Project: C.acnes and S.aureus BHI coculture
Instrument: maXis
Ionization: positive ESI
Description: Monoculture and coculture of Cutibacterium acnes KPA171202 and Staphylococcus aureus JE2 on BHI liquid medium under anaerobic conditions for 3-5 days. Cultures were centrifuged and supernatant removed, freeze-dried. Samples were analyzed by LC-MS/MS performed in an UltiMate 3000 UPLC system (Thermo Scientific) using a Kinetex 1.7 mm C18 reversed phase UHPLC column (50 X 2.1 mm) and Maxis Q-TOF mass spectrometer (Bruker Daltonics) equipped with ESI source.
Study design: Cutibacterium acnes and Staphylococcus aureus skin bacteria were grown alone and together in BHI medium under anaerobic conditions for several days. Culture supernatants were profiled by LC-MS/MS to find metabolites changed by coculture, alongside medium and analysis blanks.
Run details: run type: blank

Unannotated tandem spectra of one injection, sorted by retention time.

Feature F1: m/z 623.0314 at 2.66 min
125.9907 45 / 269.9345 39 / 287.9473 46 / 289.9424 60 / 290.9278 37 / 291.9370 35 / 331.9534 99 / 333.9482 39 / 351.9599 83 / 353.9554 43 / 393.9712 210 / 395.9684 41 / 413.9766 148 / 415.9720 132 / 455.9869 191 / 457.9843 72 / 475.9932 221 / 477.9884 363 / 478.9859 42 / 540.0060 1000 / 541.0074 118 / 558.0175 327 / 559.0184 44 / 623.0316 954

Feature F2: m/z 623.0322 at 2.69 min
125.9908 38 / 269.9367 41 / 287.9471 38 / 289.9420 58 / 290.9255 50 / 291.9400 39 / 329.9576 44 / 331.9525 122 / 333.9496 36 / 351.9582 91 / 353.9555 44 / 393.9694 202 / 395.9647 38 / 413.9754 142 / 415.9698 139 / 455.9868 179 / 457.9827 64 / 475.9920 216 / 477.9879 375 / 478.9873 42 / 540.0040 1000 / 541.0071 116 / 558.0150 304 / 559.0205 35 / 623.0311 927

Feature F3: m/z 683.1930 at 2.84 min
130.0456 83 / 147.0713 84 / 258.1035 143 / 268.9025 53 / 282.1145 70 / 310.0984 67 / 407.0912 48 / 421.1375 83 / 422.1407 64 / 439.1423 145 / 461.0318 52 / 540.0147 65 / 567.2021 59 / 622.0305 1000 / 623.0307 114 / 624.0201 55

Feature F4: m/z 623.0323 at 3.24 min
269.9377 40 / 287.9464 52 / 289.9436 60 / 291.9375 42 / 309.9518 37 / 329.9587 42 / 331.9531 121 / 333.9485 49 / 351.9590 89 / 352.9457 36 / 353.9556 55 / 373.9639 39 / 393.9702 241 / 395.9670 37 / 413.9770 154 / 415.9727 146 / 455.9881 191 / 457.9848 70 / 475.9944 240 / 477.9901 384 / 478.9871 37 / 540.0061 1000 / 541.0090 120 / 558.0164 360 / 559.0187 37 / 623.0329 973

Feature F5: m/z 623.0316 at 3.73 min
287.9489 38 / 289.9457 53 / 291.9383 40 / 329.9578 52 / 331.9557 114 / 351.9619 80 / 353.9582 61 / 393.9719 203 / 395.9682 37 / 413.9786 145 / 415.9724 151 / 416.9630 39 / 455.9876 199 / 457.9841 62 / 475.9957 223 / 477.9906 400 / 478.9902 48 / 540.0075 989 / 541.0098 114 / 558.0173 331 / 559.0199 41 / 623.0336 1000

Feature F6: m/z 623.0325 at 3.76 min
269.9370 36 / 287.9480 42 / 289.9432 76 / 290.9300 36 / 329.9579 37 / 331.9545 120 / 333.9504 44 / 351.9603 93 / 352.9450 36 / 353.9574 54 / 373.9640 36 / 393.9701 213 / 395.9657 44 / 413.9767 161 / 415.9718 127 / 455.9870 185 / 457.9840 62 / 475.9922 221 / 477.9894 362 / 478.9874 43 / 540.0055 1000 / 541.0099 111 / 558.0165 320 / 559.0171 37 / 623.0319 941

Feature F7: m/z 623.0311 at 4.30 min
269.9376 40 / 287.9482 38 / 289.9427 69 / 290.9277 54 / 291.9389 37 / 329.9576 37 / 331.9542 129 / 351.9598 94 / 353.9561 51 / 373.9658 52 / 391.9782 35 / 393.9715 233 / 395.9663 44 / 413.9765 168 / 415.9721 146 / 455.9873 215 / 457.9842 65 / 475.9942 229 / 477.9899 380 / 478.9912 44 / 540.0053 1000 / 541.0082 128 / 558.0169 334 / 559.0195 39 / 623.0305 986

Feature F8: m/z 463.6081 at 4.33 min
121.0782 35 / 126.0571 41 / 136.0606 1000 / 137.0607 55 / 152.0530 53 / 157.0955 99 / 162.0625 43 / 166.0851 46 / 182.0465 46 / 188.0647 36 / 197.1522 35 / 200.1426 39 / 202.0807 41 / 205.1015 127 / 223.1042 67 / 223.1540 56 / 229.1581 152 / 230.1104 34 / 230.1656 58 / 231.1190 40 / 250.0961 34 / 257.0829 55 / 264.1106 41 / 268.1024 41 / 289.1174 51 / 330.0576 82 / 332.9586 46 / 348.0701 72

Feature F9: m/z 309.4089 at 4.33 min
97.0341 57 / 110.0643 60 / 112.0889 53 / 129.1005 72 / 136.0617 1000 / 137.0469 87 / 137.0661 113 / 155.0462 44 / 184.0472 61 / 188.0688 45 / 204.0776 48 / 204.1182 51 / 208.0038 44 / 216.0227 54 / 236.9832 44 / 241.8878 45 / 247.0404 48 / 250.0959 135 / 257.0427 54 / 258.0487 45 / 266.1396 64 / 272.1432 52

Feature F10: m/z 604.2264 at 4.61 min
137.0526 39 / 147.0693 42 / 173.0948 40 / 183.0904 111 / 184.0726 266 / 188.0725 53 / 200.1396 44 / 213.0875 113 / 227.1202 74 / 229.0969 1000 / 229.1532 48 / 230.0986 121 / 231.0978 98 / 241.0846 42 / 243.1264 40 / 245.1243 49 / 253.1021 60 / 255.1142 52 / 257.1006 68 / 258.0989 43 / 259.0916 104 / 261.0976 40 / 265.0983 56 / 284.1336 51 / 300.1646 52 / 320.3210 41 / 431.2025 42 / 457.1719 67

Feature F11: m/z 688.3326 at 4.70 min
147.0760 142 / 151.0424 57 / 166.0791 82 / 183.1145 71 / 184.1055 58 / 185.0946 55 / 195.0735 71 / 201.1234 131 / 212.1101 178 / 217.0844 146 / 229.1192 70 / 229.1547 1000 / 230.1089 60 / 230.1614 123 / 240.0965 79 / 242.1083 79 / 249.1635 56 / 255.1506 54 / 274.0917 70 / 288.1206 103 / 306.1198 67 / 326.1601 67 / 339.0975 54 / 440.2514 92 / 441.2417 73 / 534.2244 89 / 601.2816 60 / 647.3050 89

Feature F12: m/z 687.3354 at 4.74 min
152.0595 51 / 183.1483 71 / 184.1061 84 / 199.0720 74 / 203.1014 45 / 212.1014 210 / 217.0823 209 / 218.0817 53 / 229.1551 1000 / 230.1134 52 / 230.1583 105 / 242.1458 47 / 244.1255 53 / 259.1010 49 / 274.0907 55 / 288.1196 129 / 309.1417 102 / 332.1710 47 / 364.1905 45 / 395.2360 44 / 397.2160 85 / 440.1465 88 / 440.2516 135 / 534.2190 170 / 574.3616 45 / 601.2603 60 / 619.2686 67 / 623.0312 68

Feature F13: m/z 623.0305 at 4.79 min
125.9915 42 / 269.9371 57 / 287.9512 40 / 289.9459 64 / 290.9311 44 / 291.9404 50 / 311.9453 44 / 329.9607 46 / 331.9550 132 / 333.9534 48 / 351.9607 91 / 353.9586 61 / 373.9656 47 / 393.9711 245 / 395.9696 40 / 413.9799 160 / 415.9722 152 / 416.9573 39 / 455.9886 219 / 457.9855 55 / 475.9937 262 / 477.9897 397 / 478.9898 39 / 540.0065 1000 / 541.0080 141 / 558.0171 332 / 559.0178 49 / 623.0316 952

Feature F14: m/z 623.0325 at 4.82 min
269.9352 40 / 289.9436 82 / 290.9269 42 / 291.9387 40 / 329.9571 38 / 331.9528 102 / 333.9495 37 / 351.9599 101 / 353.9552 51 / 373.9644 42 / 393.9703 218 / 395.9651 49 / 413.9767 149 / 415.9718 144 / 455.9873 194 / 457.9835 45 / 475.9927 237 / 477.9884 406 / 478.9872 52 / 540.0069 1000 / 541.0096 137 / 558.0180 327 / 559.0195 44 / 623.0325 978

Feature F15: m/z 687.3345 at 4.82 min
129.1036 34 / 167.0803 30 / 171.0755 36 / 183.1473 58 / 185.0911 46 / 189.0892 33 / 195.0740 30 / 212.1016 212 / 213.1001 33 / 217.0797 162 / 229.1554 1000 / 230.1582 121 / 264.1334 30 / 288.1166 67 / 309.1413 60 / 325.1900 31 / 385.1731 28 / 419.1943 34 / 423.2232 40 / 439.1503 28 / 440.1416 28 / 440.2497 161 / 441.2631 48 / 454.1909 29 / 498.1946 35 / 534.2222 133 / 535.2237 35 / 647.3138 53

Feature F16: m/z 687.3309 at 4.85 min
147.0756 42 / 156.0806 35 / 167.0825 30 / 185.0874 34 / 189.0860 33 / 197.1306 33 / 201.1239 31 / 212.1031 269 / 217.0824 183 / 229.1540 1000 / 230.1120 35 / 230.1570 129 / 231.1531 32 / 235.1126 34 / 244.1261 38 / 288.1201 149 / 309.1440 72 / 325.1861 38 / 343.2006 41 / 385.1717 40 / 439.1476 31 / 440.2515 196 / 441.2552 39 / 472.1964 33 / 488.2118 43 / 534.2274 104 / 535.2249 40 / 647.3118 46

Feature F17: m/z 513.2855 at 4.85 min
120.0789 169 / 129.1001 51 / 130.0531 96 / 147.0796 94 / 171.1532 135 / 195.1147 90 / 197.0924 54 / 200.1525 55 / 209.0922 72 / 212.1390 51 / 216.1016 63 / 217.1324 171 / 227.1011 123 / 245.1139 1000 / 246.1223 163 / 255.0439 52 / 256.1612 54 / 314.1984 56 / 342.1804 244 / 343.1822 52 / 355.1638 104 / 358.2154 85 / 369.2179 56 / 372.1308 59 / 427.2731 120 / 428.2666 56 / 455.2664 167 / 472.2898 167

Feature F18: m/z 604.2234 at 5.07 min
120.0809 78 / 147.0790 74 / 180.0691 51 / 183.0889 52 / 184.0744 533 / 185.0925 53 / 187.1082 144 / 188.0726 75 / 197.1264 57 / 199.1079 78 / 201.1232 80 / 213.0882 79 / 213.1255 51 / 227.0729 94 / 229.0963 1000 / 230.0980 124 / 231.1248 82 / 234.1044 53 / 241.0818 148 / 244.1371 72 / 255.1104 79 / 284.0879 55 / 297.1881 59 / 300.1335 87 / 311.1233 51 / 314.9733 54 / 339.2744 51 / 353.1390 56

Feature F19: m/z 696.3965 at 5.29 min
120.0648 88 / 148.0584 91 / 197.1285 106 / 200.1409 228 / 212.1001 90 / 212.1437 83 / 228.1341 138 / 229.1544 163 / 230.1119 136 / 233.1706 80 / 244.1335 118 / 245.1144 1000 / 246.1151 79 / 310.1020 77 / 322.1640 110 / 326.1678 77 / 329.1279 72 / 349.1552 162 / 392.1472 105 / 402.0309 99 / 455.2617 86 / 478.1915 161 / 566.2972 72 / 583.3248 186 / 595.2793 160 / 596.2665 194 / 622.0314 754 / 623.0358 181

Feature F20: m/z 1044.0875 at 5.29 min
181.0954 46 / 212.0978 43 / 215.1410 44 / 217.1166 43 / 245.1118 1000 / 246.1148 109 / 274.0891 47 / 276.0903 47 / 292.0925 52 / 305.1447 42 / 314.1682 47 / 318.1299 60 / 342.1806 52 / 344.1940 46 / 345.1786 47 / 356.1495 42 / 545.0923 47 / 567.1944 63 / 583.3110 97 / 584.3185 120 / 727.1588 44 / 780.2413 43 / 827.4289 196 / 828.4303 116 / 855.2090 51 / 865.4866 44 / 926.5034 77 / 960.3004 47

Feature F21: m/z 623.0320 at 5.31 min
269.9365 35 / 287.9470 47 / 289.9431 72 / 290.9286 48 / 291.9378 46 / 331.9539 114 / 351.9598 88 / 352.9449 43 / 353.9552 51 / 373.9624 38 / 393.9699 221 / 395.9670 41 / 413.9766 138 / 415.9720 131 / 455.9878 195 / 457.9818 62 / 475.9945 208 / 477.9891 399 / 478.9838 43 / 540.0058 992 / 541.0098 120 / 558.0162 333 / 559.0228 41 / 623.0312 1000

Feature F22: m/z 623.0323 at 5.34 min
269.9371 41 / 287.9482 46 / 289.9447 52 / 290.9290 45 / 291.9398 43 / 311.9463 35 / 329.9587 36 / 331.9540 121 / 333.9493 46 / 351.9604 83 / 353.9553 51 / 373.9663 47 / 393.9713 210 / 395.9712 43 / 413.9769 145 / 415.9745 132 / 455.9879 196 / 457.9844 52 / 475.9952 210 / 477.9903 357 / 478.9864 41 / 540.0073 1000 / 541.0115 124 / 558.0184 342 / 559.0230 45 / 623.0337 964

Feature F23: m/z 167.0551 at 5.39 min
103.0569 432 / 120.0826 1000 / 121.0919 397 / 124.0646 342 / 124.0854 447 / 141.1068 387 / 149.0490 342 / 151.0224 608 / 152.0227 462

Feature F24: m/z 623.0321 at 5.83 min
245.9372 36 / 269.9371 44 / 287.9473 41 / 289.9430 71 / 291.9391 35 / 311.9468 34 / 331.9547 124 / 333.9468 36 / 351.9599 86 / 353.9553 46 / 373.9626 48 / 393.9701 186 / 395.9659 43 / 413.9771 138 / 415.9734 152 / 455.9871 180 / 457.9854 67 / 475.9923 222 / 477.9895 408 / 478.9890 49 / 540.0060 1000 / 541.0088 118 / 558.0165 325 / 623.0314 993

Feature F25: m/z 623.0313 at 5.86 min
125.9904 38 / 269.9363 34 / 287.9469 44 / 289.9426 76 / 290.9263 42 / 291.9364 38 / 331.9539 112 / 333.9504 45 / 351.9605 87 / 353.9571 47 / 393.9710 209 / 395.9660 42 / 413.9763 130 / 415.9726 142 / 455.9865 184 / 457.9827 56 / 475.9924 220 / 477.9896 428 / 478.9918 39 / 540.0061 1000 / 541.0084 107 / 558.0164 335 / 559.0206 42 / 623.0322 957

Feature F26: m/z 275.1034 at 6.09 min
102.0894 298 / 106.0848 361 / 107.0905 68 / 130.0627 200 / 132.0671 68 / 134.0409 73 / 141.0738 99 / 146.0568 184 / 159.0916 161 / 163.9892 76 / 180.0271 69 / 183.0904 102 / 184.0732 183 / 185.0753 84 / 188.0681 192 / 194.0596 100 / 202.0854 385 / 212.0697 108 / 230.2485 189 / 232.2530 71 / 256.2629 1000 / 257.2639 148 / 257.8572 76 / 273.1672 120

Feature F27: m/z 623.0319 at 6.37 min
125.9900 41 / 269.9354 35 / 287.9463 36 / 289.9429 62 / 291.9385 43 / 311.9470 36 / 329.9579 37 / 331.9536 109 / 333.9499 38 / 351.9613 85 / 353.9561 42 / 373.9632 43 / 393.9708 229 / 395.9677 50 / 413.9761 138 / 415.9730 167 / 455.9873 213 / 457.9856 52 / 475.9953 244 / 477.9896 346 / 478.9864 39 / 540.0073 1000 / 541.0096 111 / 558.0168 297 / 559.0244 38 / 623.0338 962

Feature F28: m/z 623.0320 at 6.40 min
269.9380 39 / 289.9434 60 / 290.9283 40 / 291.9394 43 / 329.9599 48 / 331.9543 123 / 351.9597 85 / 353.9550 52 / 393.9715 236 / 395.9662 40 / 413.9760 143 / 415.9733 136 / 455.9875 176 / 457.9836 59 / 475.9941 213 / 477.9906 377 / 478.9905 43 / 540.0071 998 / 541.0109 125 / 558.0165 338 / 623.0331 1000

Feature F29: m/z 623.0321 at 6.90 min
269.9369 37 / 289.9435 54 / 290.9247 37 / 291.9392 35 / 331.9547 91 / 333.9499 47 / 351.9600 84 / 353.9549 41 / 373.9628 37 / 393.9694 204 / 395.9668 57 / 413.9763 119 / 415.9728 118 / 455.9875 199 / 457.9860 61 / 475.9939 194 / 477.9901 380 / 478.9861 48 / 540.0052 928 / 541.0082 123 / 558.0173 330 / 559.0184 43 / 623.0317 1000

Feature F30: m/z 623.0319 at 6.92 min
204.9728 35 / 269.9400 49 / 287.9479 52 / 289.9455 38 / 290.9297 45 / 291.9390 48 / 311.9453 40 / 329.9571 45 / 331.9532 116 / 333.9485 43 / 351.9591 79 / 352.9429 36 / 353.9554 56 / 391.9728 35 / 393.9704 212 / 395.9673 40 / 413.9758 131 / 415.9731 111 / 455.9858 205 / 457.9816 69 / 475.9937 224 / 477.9896 389 / 478.9893 55 / 540.0052 971 / 541.0112 108 / 558.0181 308 / 559.0159 39 / 623.0319 1000
